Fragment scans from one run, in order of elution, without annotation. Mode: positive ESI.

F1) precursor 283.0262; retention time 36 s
# dominant [>30%]
218.984, 260.010
# intermediate [10-30%]
200.973, 232.015, 242.000
# minor [<10%]
190.989

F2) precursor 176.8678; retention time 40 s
# dominant [>30%]
136.001, 154.012, 80.948
# intermediate [10-30%]
82.945, 159.062
# minor [<10%]
118.035, 117.990, 141.051, 159.017

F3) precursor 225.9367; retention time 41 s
# dominant [>30%]
202.921, 220.931, 225.937, 128.019
# intermediate [10-30%]
220.981, 130.017, 161.940, 179.951
# minor [<10%]
192.986, 110.009, 80.948, 202.970, 211.953, 184.956

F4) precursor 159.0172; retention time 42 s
# dominant [>30%]
117.990, 136.001
# intermediate [10-30%]
99.980
# minor [<10%]
154.012

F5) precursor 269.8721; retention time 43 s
# dominant [>30%]
164.921, 228.924, 80.948
# intermediate [10-30%]
210.914, 223.970, 269.873, 128.019, 246.871, 218.984, 117.990, 82.027
# minor [<10%]
241.955, 232.921, 96.922

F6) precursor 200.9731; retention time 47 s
# dominant [>30%]
190.989, 200.973, 80.948
# intermediate [10-30%]
134.999, 162.994, 128.019, 137.003, 82.945, 172.978, 186.985, 146.030, 153.010, 155.013
# minor [<10%]
128.144

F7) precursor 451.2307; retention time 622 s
# dominant [>30%]
451.226
# intermediate [10-30%]
109.101, 81.070, 101.060
# minor [<10%]
239.126, 99.044, 391.248, 107.086, 119.085, 139.074, 263.845, 243.854, 199.133, 95.086

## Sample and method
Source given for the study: environmental samples
Acquired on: Q Exactive
Run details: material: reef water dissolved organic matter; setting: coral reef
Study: Moorea2021 Diel PearlJam Recharge
